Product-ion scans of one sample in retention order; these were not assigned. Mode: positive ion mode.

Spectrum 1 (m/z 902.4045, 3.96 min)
FAINT	136.071, 199.102, 283.135, 545.225, 902.404
MODERATE	120.076, 207.107, 227.096, 235.101, 359.190, 382.165, 383.168, 521.245
INTENSE	358.187

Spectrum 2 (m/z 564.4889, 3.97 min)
MODERATE	70.063, 86.093, 129.098, 157.057, 159.085, 167.077, 175.066, 183.143, 184.103, 201.117, 203.059, 316.141
INTENSE	188.065, 212.096

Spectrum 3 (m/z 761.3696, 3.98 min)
MODERATE	120.076, 269.099, 295.133, 380.158, 397.152, 410.191, 640.347, 673.318, 682.328, 747.846, 748.349
INTENSE	323.162, 392.180, 485.225

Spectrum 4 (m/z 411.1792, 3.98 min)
FAINT	117.029, 119.044, 146.027, 148.041, 149.054, 178.052, 218.108, 248.119, 265.146
MODERATE	145.023, 147.039, 235.136
INTENSE	177.049

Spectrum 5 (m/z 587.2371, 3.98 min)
MODERATE	70.063, 86.092, 120.076, 125.066, 137.075, 159.085, 211.138, 226.148, 256.134, 284.133, 299.128, 384.176
INTENSE	129.098, 136.071

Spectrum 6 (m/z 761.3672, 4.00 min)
MODERATE	120.076, 159.107, 269.097, 295.130, 397.152, 410.188, 640.344, 673.317, 682.328, 747.844
INTENSE	323.159, 380.158, 392.178, 485.222

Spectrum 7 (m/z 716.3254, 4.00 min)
MODERATE	86.093, 129.097, 136.070, 228.129, 234.124, 243.101, 345.130, 357.140, 443.183, 470.219, 617.284
INTENSE	233.120, 261.115, 442.181

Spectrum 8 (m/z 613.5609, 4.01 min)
MODERATE	86.093, 129.096, 136.071, 141.097, 169.091, 199.102, 201.116, 217.126, 227.096, 245.120, 247.133, 326.159
INTENSE	120.076, 219.141

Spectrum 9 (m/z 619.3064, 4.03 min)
MODERATE	169.089, 204.125, 217.123, 220.142, 227.092, 245.117, 326.156, 351.187, 450.251, 460.726, 496.244
INTENSE	120.075, 219.139, 247.133

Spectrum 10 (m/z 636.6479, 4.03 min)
MODERATE	86.092, 110.065, 155.084, 226.108, 244.081, 266.112, 322.173, 323.132, 355.146, 395.677, 396.179, 408.217, 437.213
INTENSE	436.211

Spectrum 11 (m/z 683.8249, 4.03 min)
MODERATE	129.096, 169.089, 217.123, 220.143, 227.092, 245.117, 318.167, 326.157, 480.224, 525.246, 560.762
INTENSE	120.075, 219.139, 247.133

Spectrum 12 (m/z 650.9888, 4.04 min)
FAINT	121.078, 318.167
MODERATE	129.096, 141.095, 169.089, 199.098, 217.123, 220.142, 227.092, 245.116, 247.132, 326.156
INTENSE	120.075, 219.139

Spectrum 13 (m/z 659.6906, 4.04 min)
MODERATE	130.059, 200.130, 231.159, 298.105, 315.131, 439.726, 440.226, 496.266, 539.287, 595.825, 596.329, 652.366
INTENSE	129.096, 159.084

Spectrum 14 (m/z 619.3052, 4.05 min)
MODERATE	169.088, 204.124, 217.123, 220.142, 227.092, 245.117, 326.156, 351.186, 450.250, 460.726, 539.981
INTENSE	120.075, 219.139, 247.132

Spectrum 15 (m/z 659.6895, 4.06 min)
MODERATE	101.066, 130.059, 200.129, 231.160, 298.104, 315.130, 440.226, 496.265, 539.285, 595.824, 596.327
INTENSE	129.096, 159.083, 439.725

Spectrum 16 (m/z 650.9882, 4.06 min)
FAINT	70.061, 121.078
MODERATE	129.095, 141.094, 169.089, 199.098, 217.123, 220.141, 227.090, 245.117, 247.132, 326.154
INTENSE	120.074, 219.139

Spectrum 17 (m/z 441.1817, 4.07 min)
FAINT	110.065, 117.027, 146.023, 149.053, 248.113
MODERATE	145.021, 178.049, 265.143
INTENSE	177.046

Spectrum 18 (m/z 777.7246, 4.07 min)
MODERATE	86.092, 131.112, 136.068, 183.140, 225.114, 249.148, 268.154, 277.142, 292.116, 406.198, 464.730, 530.315
INTENSE	242.139, 405.194

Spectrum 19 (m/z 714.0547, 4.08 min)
MODERATE	101.067, 130.061, 136.071, 200.133, 231.163, 298.110, 315.136, 620.825, 621.327, 677.366, 677.866, 678.371
INTENSE	129.098, 159.087

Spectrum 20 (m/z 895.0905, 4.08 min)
MODERATE	120.076, 295.132, 323.163, 395.217, 410.191, 491.247, 526.255, 641.349, 685.805, 686.308, 882.907, 883.410
INTENSE	392.182, 640.347

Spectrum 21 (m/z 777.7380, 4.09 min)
MODERATE	86.094, 131.114, 136.071, 155.077, 183.143, 225.117, 243.144, 249.154, 268.159, 277.146, 292.121, 464.739
INTENSE	242.142, 405.202

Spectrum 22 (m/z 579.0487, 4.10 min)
MODERATE	70.062, 86.093, 129.098, 136.071, 183.147, 199.101, 217.127, 227.095, 267.139, 295.137, 342.192, 404.717, 405.214
INTENSE	120.077

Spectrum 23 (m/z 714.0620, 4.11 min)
MODERATE	86.094, 101.068, 130.062, 136.073, 200.135, 231.166, 298.113, 315.140, 620.832, 621.333, 677.374, 677.874
INTENSE	129.099, 159.088

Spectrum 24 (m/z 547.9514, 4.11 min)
FAINT	121.081, 394.206, 467.248
MODERATE	129.099, 186.119, 217.130, 219.145, 227.099, 245.124, 267.144, 295.139, 326.166, 461.264
INTENSE	120.078

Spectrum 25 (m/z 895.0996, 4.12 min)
MODERATE	315.140, 323.166, 355.229, 395.219, 410.195, 491.252, 526.260, 543.305, 641.358, 669.359, 768.429, 882.919
INTENSE	392.186, 640.355

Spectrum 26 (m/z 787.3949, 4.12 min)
MODERATE	86.094, 120.079, 182.074, 234.129, 292.123, 345.139, 443.192, 635.341, 699.366, 702.297
INTENSE	136.073, 233.124, 261.120, 442.190

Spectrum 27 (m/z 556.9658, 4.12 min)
MODERATE	70.063, 86.095, 120.079, 148.001, 169.132, 275.100, 292.125, 355.152, 421.169, 500.236, 518.243
INTENSE	136.072, 181.093, 229.151

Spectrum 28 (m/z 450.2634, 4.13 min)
MODERATE	101.068, 166.082, 199.104, 227.170, 245.124, 270.119, 355.227
INTENSE	86.095, 120.078, 130.062, 159.088, 199.177, 217.129, 227.097

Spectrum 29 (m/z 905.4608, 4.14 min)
FAINT	265.150
MODERATE	217.129, 227.098, 245.124, 268.160, 326.165, 471.215, 492.244, 570.282, 736.360, 740.383, 905.461
INTENSE	491.241, 735.357

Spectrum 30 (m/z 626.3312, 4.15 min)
MODERATE	169.095, 217.130, 218.144, 220.147, 227.099, 245.124, 326.165, 365.211, 467.747, 624.021
INTENSE	120.078, 219.145, 247.139, 623.021

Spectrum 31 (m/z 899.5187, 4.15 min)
MODERATE	217.129, 227.098, 245.123, 315.139, 326.166, 541.304, 545.300, 570.280, 669.358, 768.422, 899.509
INTENSE	355.227, 491.241, 735.357

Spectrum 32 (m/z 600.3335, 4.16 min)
MODERATE	86.095, 120.078, 129.099, 132.099, 183.146, 207.109, 211.140, 244.125, 339.197, 478.222, 568.320, 582.316, 591.304
INTENSE	136.073

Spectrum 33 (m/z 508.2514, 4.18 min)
MODERATE	70.063, 120.078, 132.099, 157.131, 185.125, 199.102, 207.110, 227.098, 235.104, 243.130, 283.136, 311.137, 348.184
INTENSE	136.073

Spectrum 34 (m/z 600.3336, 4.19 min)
FAINT	137.076, 231.165
MODERATE	86.094, 101.069, 120.078, 129.099, 132.099, 183.145, 207.109, 211.140, 244.125, 339.198, 591.304
INTENSE	136.073

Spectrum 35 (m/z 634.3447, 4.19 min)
FAINT	86.094, 137.076, 175.115, 193.094, 250.158, 271.172, 288.200, 371.186, 469.236, 529.337
MODERATE	277.150, 334.170
INTENSE	136.073, 249.155

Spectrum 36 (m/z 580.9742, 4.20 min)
FAINT	199.104, 268.148, 326.160, 394.205
MODERATE	129.099, 169.094, 186.118, 217.130, 227.099, 245.123, 267.144, 295.139, 517.278
INTENSE	120.078

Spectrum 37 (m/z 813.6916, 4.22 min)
MODERATE	86.095, 101.068, 129.099, 173.125, 201.120, 226.115, 245.181, 354.208, 730.397, 732.419, 732.919, 781.955, 782.459
INTENSE	120.078

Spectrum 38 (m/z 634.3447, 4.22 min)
FAINT	110.067, 129.101, 137.074, 226.118, 258.106, 335.176, 397.154
MODERATE	86.095, 249.157, 250.159, 277.152, 334.170, 529.331
INTENSE	136.073

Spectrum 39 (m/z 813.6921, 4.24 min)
MODERATE	86.094, 101.068, 173.126, 201.121, 226.114, 245.182, 354.208, 524.309, 730.396, 732.420, 732.921, 781.956, 782.454
INTENSE	120.078

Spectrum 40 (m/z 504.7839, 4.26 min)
FAINT	101.068, 132.099, 277.150, 292.123
MODERATE	86.095, 137.075, 183.146, 211.140, 249.155, 264.130, 340.199, 502.256
INTENSE	136.073, 339.197

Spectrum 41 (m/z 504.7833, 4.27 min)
FAINT	132.100, 137.076, 228.166, 277.149, 340.200
MODERATE	86.094, 101.069, 211.140, 249.155, 264.130, 339.196, 502.257
INTENSE	136.072, 183.146

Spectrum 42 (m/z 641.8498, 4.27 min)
MODERATE	101.069, 130.062, 204.109, 231.166, 256.124, 273.152, 297.150, 298.113, 315.139, 469.267, 610.346
INTENSE	159.088, 384.182, 497.263

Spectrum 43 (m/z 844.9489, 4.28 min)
MODERATE	211.140, 242.146, 324.222, 347.186, 452.279, 558.324, 615.321, 615.821, 809.366, 844.949
INTENSE	216.094, 217.078, 234.104, 557.318

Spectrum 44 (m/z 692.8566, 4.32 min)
MODERATE	217.130, 227.098, 245.124, 268.147, 296.141, 326.165, 351.197, 394.206, 450.263, 676.354, 677.358
INTENSE	120.078, 267.145, 295.139

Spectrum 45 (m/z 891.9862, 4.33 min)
MODERATE	169.129, 181.094, 183.146, 197.125, 211.140, 275.097, 342.232, 681.406, 681.906, 730.363
INTENSE	136.073, 292.124, 421.164, 891.986

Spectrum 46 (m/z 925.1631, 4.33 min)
MODERATE	211.140, 231.166, 298.113, 374.201, 743.734, 848.110, 848.444, 848.777, 881.131, 881.466, 881.800
INTENSE	159.088, 315.139, 925.163

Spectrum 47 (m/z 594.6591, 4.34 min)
FAINT	137.076
MODERATE	70.064, 86.094, 132.098, 169.130, 183.146, 197.124, 258.102, 264.129, 275.098, 421.163
INTENSE	136.073, 181.094, 292.123

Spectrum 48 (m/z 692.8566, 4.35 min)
MODERATE	159.088, 217.129, 227.097, 245.123, 268.149, 296.141, 326.165, 351.195, 394.206, 676.352, 677.355
INTENSE	120.078, 267.144, 295.138

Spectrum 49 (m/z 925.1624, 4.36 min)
MODERATE	130.062, 211.140, 231.165, 233.125, 261.119, 298.114, 848.106, 848.443, 848.776, 881.463, 881.797
INTENSE	159.088, 315.139, 925.163

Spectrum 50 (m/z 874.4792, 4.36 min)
MODERATE	86.094, 169.129, 197.125, 213.155, 310.207, 354.207, 425.243, 524.309, 649.670, 650.002, 744.065
INTENSE	120.078, 185.161, 245.182

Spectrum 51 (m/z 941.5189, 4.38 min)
MODERATE	136.072, 181.093, 231.166, 441.299, 730.363, 730.938, 731.440, 825.937, 826.439, 882.479, 882.980
INTENSE	292.124, 421.164, 941.519

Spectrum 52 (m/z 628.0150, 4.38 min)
MODERATE	70.064, 86.094, 118.083, 169.130, 183.145, 197.124, 231.166, 258.103, 275.098, 293.126, 421.164
INTENSE	136.072, 181.093, 292.124

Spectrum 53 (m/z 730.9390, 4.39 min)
MODERATE	211.141, 231.165, 310.207, 510.794, 511.294, 559.318, 559.820, 615.859, 616.360, 672.399, 672.902, 730.939
INTENSE	169.130, 197.125

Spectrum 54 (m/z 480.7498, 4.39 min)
FAINT	70.064, 86.094, 119.046, 147.041, 227.098, 275.097, 421.166, 458.224
MODERATE	137.076, 169.130, 181.093, 292.122, 457.723
INTENSE	136.072

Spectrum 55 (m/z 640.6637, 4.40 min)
FAINT	86.094, 119.045, 147.040, 197.125, 202.083, 258.071, 258.102, 275.097, 421.161
MODERATE	137.075, 169.129, 181.093, 292.125
INTENSE	136.073

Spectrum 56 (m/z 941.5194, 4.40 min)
MODERATE	136.073, 181.094, 231.166, 441.299, 730.364, 730.940, 731.440, 825.938, 826.440, 882.479, 882.980
INTENSE	292.124, 421.164, 941.520

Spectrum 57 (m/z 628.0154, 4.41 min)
FAINT	422.166
MODERATE	70.064, 86.094, 169.130, 183.146, 197.125, 231.166, 258.104, 275.098, 293.126, 421.164
INTENSE	136.073, 181.094, 292.124

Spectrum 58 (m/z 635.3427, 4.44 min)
MODERATE	70.063, 86.094, 147.041, 169.129, 181.094, 182.097, 183.145, 187.142, 197.123, 211.141, 292.124, 472.207, 545.743
INTENSE	136.072

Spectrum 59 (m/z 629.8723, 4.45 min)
MODERATE	70.063, 86.094, 169.131, 183.146, 197.123, 211.140, 231.165, 275.098, 342.231, 421.164, 593.291
INTENSE	136.073, 181.093, 292.123

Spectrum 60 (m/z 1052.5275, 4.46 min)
MODERATE	227.099, 245.124, 326.166, 471.216, 492.245, 562.292, 570.282, 736.361, 806.394, 807.397, 887.450
INTENSE	491.242, 735.358, 1052.527

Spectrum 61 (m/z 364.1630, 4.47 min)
FAINT	121.081, 171.075, 221.091, 222.096, 235.087, 262.120, 275.124, 284.128, 285.122, 317.133, 349.144
MODERATE	103.052, 326.138
INTENSE	120.078

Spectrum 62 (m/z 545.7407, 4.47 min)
MODERATE	120.079, 335.149, 349.148, 358.154, 358.656, 400.674, 413.671, 414.167, 422.673, 472.206, 472.711, 545.740
INTENSE	399.672, 400.173

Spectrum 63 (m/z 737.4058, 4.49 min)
MODERATE	70.064, 110.069, 189.083, 217.078, 245.182, 251.146, 316.145, 343.236, 461.728, 615.319, 615.819
INTENSE	183.146, 211.140, 342.233

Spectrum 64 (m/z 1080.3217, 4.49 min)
MODERATE	261.118, 292.124, 315.139, 635.339, 830.445, 928.506
INTENSE	159.088, 231.166, 699.368, 699.869, 772.900, 773.403, 829.442, 829.944

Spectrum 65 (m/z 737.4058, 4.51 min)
MODERATE	70.064, 110.069, 171.072, 189.083, 217.078, 245.182, 251.145, 316.145, 343.237, 615.321, 615.820
INTENSE	183.146, 211.141, 342.232

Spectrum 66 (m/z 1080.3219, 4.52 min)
MODERATE	136.073, 315.139, 635.340, 830.444, 928.508
INTENSE	159.089, 231.167, 292.124, 699.368, 699.868, 772.901, 773.403, 829.443, 829.942

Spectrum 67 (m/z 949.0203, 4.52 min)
MODERATE	136.073, 169.129, 197.125, 231.166, 292.124, 436.165, 441.299, 615.861, 730.940, 731.442, 745.363
INTENSE	279.129, 307.123, 949.020

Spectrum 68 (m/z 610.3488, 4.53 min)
FAINT	121.081, 227.101, 279.164, 333.193
MODERATE	86.095, 120.078, 136.073, 191.114, 192.116, 199.179, 220.114, 227.172, 332.191
INTENSE	219.108

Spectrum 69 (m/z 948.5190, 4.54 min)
MODERATE	136.073, 169.131, 197.125, 231.166, 441.299, 615.860, 730.941, 731.442, 745.363, 833.439
INTENSE	279.129, 307.124, 436.164, 948.520

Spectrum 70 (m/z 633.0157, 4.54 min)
MODERATE	86.094, 116.069, 118.083, 169.130, 183.145, 197.125, 231.166, 280.131, 308.125, 436.165, 510.795
INTENSE	136.072, 279.128, 307.123

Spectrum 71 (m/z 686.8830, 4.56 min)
MODERATE	110.069, 136.074, 215.098, 245.180, 251.146, 343.235, 458.181, 564.799, 565.293, 680.326
INTENSE	183.146, 187.105, 211.141, 342.232

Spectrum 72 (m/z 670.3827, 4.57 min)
MODERATE	70.064, 86.094, 132.101, 169.130, 181.094, 183.146, 197.125, 227.172, 258.105, 421.164, 647.323
INTENSE	136.073, 199.176, 292.123

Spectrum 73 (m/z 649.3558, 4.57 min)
MODERATE	86.094, 101.067, 129.100, 183.145, 211.141, 231.166, 235.139, 268.149, 295.139, 339.198, 378.223
INTENSE	120.079, 136.073, 267.144

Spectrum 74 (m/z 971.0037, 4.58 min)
MODERATE	166.050, 197.124, 217.130, 227.098, 235.139, 296.191, 326.166, 340.156, 455.255, 584.316, 638.338
INTENSE	265.115, 491.208, 583.312

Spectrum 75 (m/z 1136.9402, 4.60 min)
FAINT	260.155, 504.271, 603.329, 638.339, 700.389, 887.949, 888.451, 1033.598
MODERATE	147.073, 342.176, 455.258, 602.328, 1032.590
INTENSE	601.324

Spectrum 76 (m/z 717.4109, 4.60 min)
MODERATE	169.130, 197.125, 231.166, 326.167, 342.175, 457.255, 583.315
INTENSE	86.095, 136.072, 199.176, 227.100, 227.171, 296.192, 715.716

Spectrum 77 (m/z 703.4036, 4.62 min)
MODERATE	169.130, 181.094, 183.146, 258.103, 390.232, 421.164, 518.289, 647.329
INTENSE	86.094, 136.073, 199.176, 227.171, 231.166, 292.123

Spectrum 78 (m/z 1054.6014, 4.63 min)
MODERATE	136.073, 199.176, 227.171, 292.124, 390.232, 421.164, 441.299, 518.288, 534.247, 647.328, 648.332, 939.522, 956.529
INTENSE	1054.602

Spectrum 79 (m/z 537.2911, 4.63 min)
FAINT	70.064, 102.053, 197.124, 421.161, 514.263, 514.764
MODERATE	86.095, 137.076, 169.131, 181.093, 199.176, 227.170, 292.125
INTENSE	136.073

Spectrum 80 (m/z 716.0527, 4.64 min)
FAINT	211.139, 677.023
MODERATE	181.093, 200.178, 227.172, 231.167, 292.124, 421.166, 559.956, 601.642
INTENSE	86.094, 136.073, 199.176, 716.053

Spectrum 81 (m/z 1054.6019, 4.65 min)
MODERATE	136.073, 199.177, 227.171, 258.104, 292.124, 390.233, 421.164, 441.299, 518.289, 534.246, 648.330, 939.521
INTENSE	647.328, 1054.602

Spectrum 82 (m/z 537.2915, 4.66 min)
FAINT	70.063, 84.041, 137.076, 197.124, 421.162, 502.268
MODERATE	86.094, 120.077, 169.130, 181.091, 199.178, 227.169, 292.123
INTENSE	136.073

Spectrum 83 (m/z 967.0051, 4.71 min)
MODERATE	235.140, 249.122, 296.192, 326.165, 342.176, 455.257, 476.218, 584.316, 638.340, 887.952, 888.454
INTENSE	227.098, 475.214, 583.314

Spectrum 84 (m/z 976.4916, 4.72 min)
MODERATE	245.124, 340.156, 453.238, 475.215, 700.348, 700.852, 709.688, 710.022, 756.886, 910.957
INTENSE	136.073, 217.130, 235.140, 263.135

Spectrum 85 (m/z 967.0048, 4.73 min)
MODERATE	217.129, 235.139, 249.123, 263.134, 296.192, 326.166, 342.174, 455.258, 584.316, 638.340, 887.950
INTENSE	227.098, 475.214, 583.313

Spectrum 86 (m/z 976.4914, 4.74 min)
MODERATE	226.115, 245.124, 340.156, 453.238, 475.213, 700.346, 700.848, 709.688, 710.020, 911.208
INTENSE	136.073, 217.130, 235.139, 263.134

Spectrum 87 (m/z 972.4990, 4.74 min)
MODERATE	227.098, 360.187, 453.235, 700.345, 709.688, 710.021, 757.384
INTENSE	136.073, 217.130, 235.140, 245.124, 263.133, 340.156, 475.214

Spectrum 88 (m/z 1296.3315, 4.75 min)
MODERATE	227.098, 326.165, 476.215, 583.314, 638.338, 887.953, 888.452, 1056.048, 1056.547, 1057.047, 1057.524, 1058.525, 1296.329
INTENSE	475.214

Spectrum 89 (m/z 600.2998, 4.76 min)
MODERATE	166.083, 199.104, 217.130, 245.124, 296.142, 326.166, 394.203, 465.240, 471.212, 491.241
INTENSE	120.078, 227.098, 267.144, 295.138

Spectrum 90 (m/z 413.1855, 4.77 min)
FAINT	222.095, 301.132, 335.652, 349.153, 358.651, 398.676
MODERATE	103.052, 121.082, 326.140, 335.150, 358.151, 399.671, 400.169
INTENSE	120.078

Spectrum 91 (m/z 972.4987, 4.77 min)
MODERATE	226.115, 227.097, 360.185, 453.238, 475.215, 756.883, 757.388, 888.449
INTENSE	136.073, 217.130, 235.139, 245.125, 263.134, 340.155

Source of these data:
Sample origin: Mus musculus
Instrument: impact
Study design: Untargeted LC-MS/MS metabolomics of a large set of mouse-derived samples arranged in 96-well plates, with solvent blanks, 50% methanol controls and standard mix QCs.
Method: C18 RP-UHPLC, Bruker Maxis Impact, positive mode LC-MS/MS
